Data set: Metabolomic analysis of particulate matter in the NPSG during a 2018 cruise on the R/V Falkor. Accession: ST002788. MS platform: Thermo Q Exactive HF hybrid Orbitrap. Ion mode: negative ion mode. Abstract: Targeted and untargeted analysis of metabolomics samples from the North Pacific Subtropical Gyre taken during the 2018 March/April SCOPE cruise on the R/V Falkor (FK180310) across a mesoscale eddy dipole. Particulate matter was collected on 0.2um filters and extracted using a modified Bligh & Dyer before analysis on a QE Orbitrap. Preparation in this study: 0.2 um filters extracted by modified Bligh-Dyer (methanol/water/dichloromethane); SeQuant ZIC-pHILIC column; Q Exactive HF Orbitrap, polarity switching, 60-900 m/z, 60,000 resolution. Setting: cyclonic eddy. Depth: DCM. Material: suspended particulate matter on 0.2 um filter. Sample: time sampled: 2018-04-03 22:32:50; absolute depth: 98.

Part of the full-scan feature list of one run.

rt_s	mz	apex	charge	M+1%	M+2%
1204	172.976	4.3e5	-	-	-
1204	141.965	3.4e5	-	-	-
1204	280.906	1.7e5	-	-	-
1204	277.130	1.0e5	-	-	-
1205	114.985	3.4e5	-	-	-
1205	238.949	3.0e5	1	28	-
1205	135.970	1.4e5	-	-	-
1206	119.024	2.6e5	-	-	-
1206	89.013	1.5e5	-	-	-
1207	163.062	6.6e5	-	-	-
1207	131.035	6.5e5	-	-	-
1207	95.024	6.3e5	-	-	-
1207	82.040	5.9e5	-	-	-
1207	65.997	5.7e5	-	-	-
1207	108.019	5.3e5	-	-	-
1207	110.035	5.3e5	-	-	-
1207	124.051	5.2e5	-	-	-
1207	150.066	5.0e5	-	-	-
1207	98.024	4.8e5	-	-	-
1207	107.043	4.3e5	-	-	-
1207	125.035	4.2e5	-	-	-
1207	149.046	3.6e5	-	-	-
1207	69.008	3.3e5	-	-	-
1207	160.051	2.6e5	-	-	-
1207	166.061	2.5e5	-	-	-
1207	134.071	2.5e5	-	-	-
1207	161.046	2.4e5	-	-	-
1207	94.004	2.4e5	-	-	-
1207	67.029	2.3e5	-	-	-
1207	150.030	2.3e5	-	-	-
1207	123.019	2.2e5	-	-	-
1207	140.046	2.1e5	-	-	-
1207	76.987	1.8e5	-	-	-
1207	178.061	1.7e5	-	-	-
1207	188.057	1.7e5	-	-	-
1207	72.008	1.6e5	-	-	-
1207	84.019	1.5e5	-	-	-
1207	115.014	1.4e5	-	-	-
1207	117.019	1.1e5	-	-	-
1207	225.089	1.0e5	-	-	-
1208	227.322	1.8e5	-	-	-
1208	61.009	1.6e5	-	-	-
1208	60.974	1.5e5	-	-	-
1208	105.045	5.4e5	-	-	-
1208	206.937	2.7e5	-	-	-
1208	135.055	1.7e5	-	-	-
1208	300.894	1.4e5	-	-	-
1208	72.992	1.1e5	-	-	-
1209	150.962	5.2e5	-	-	-
1209	145.983	4.4e5	-	-	-
1209	304.921	2.1e5	-	-	-
1209	158.975	1.2e5	-	-	-
1210	201.077	2.0e5	-	-	-
1211	137.035	2.5e5	-	-	-
1211	146.071	2.0e5	-	-	-
1211	184.062	1.6e5	-	-	-
1211	370.893	1.4e5	-	-	-
1211	118.941	1.3e5	-	-	-
1211	165.077	1.3e5	-	-	-
1212	345.888	2.2e5	-	-	-
1212	151.051	1.8e5	-	-	-
1213	182.955	6.5e5	-	-	-
1213	74.961	2.8e5	-	-	-
1213	484.836	2.7e5	-	-	-
1213	247.912	1.3e5	-	-	-
1213	179.057	1.3e5	-	-	-
1214	196.935	3.6e5	-	-	-
1214	220.950	1.9e5	-	-	-
1214	171.138	1.2e5	-	-	-
1215	259.920	3.0e5	-	-	-
1215	219.175	2.1e5	-	-	-
1215	406.859	1.9e5	-	-	-
1216	181.958	5.4e5	-	-	-
1216	292.906	2.7e5	-	-	-
1217	159.067	3.8e5	-	-	-
1217	111.019	2.4e5	-	-	-
1217	325.892	1.9e5	-	-	-
1217	185.971	1.2e5	-	-	-
1217	98.035	1.1e5	-	-	-
1218	60.967	6.4e5	-	-	-
1218	114.019	2.8e5	-	-	-
1218	190.073	2.4e5	-	-	-
1218	139.050	1.6e5	-	-	-
1218	140.933	1.5e5	-	-	-
1218	205.072	1.5e5	-	-	-
1218	142.980	1.3e5	-	-	-
1218	215.093	8.6e4	-	-	-
1218	248.928	5.6e5	-	-	-
1218	61.027	2.5e5	-	-	-
1218	353.877	1.9e5	-	-	-
1218	239.923	1.6e5	-	-	-
1219	398.870	3.4e5	-	-	-
1219	61.036	2.6e5	-	-	-
1219	117.018	1.6e5	-	-	-
1219	191.057	1.6e5	-	-	-
1219	173.083	1.5e5	-	-	-
1219	459.841	1.4e5	-	-	-
1219	183.067	1.2e5	-	-	-
1220	60.869	6.3e5	-	-	-
1220	434.844	4.7e5	-	-	-
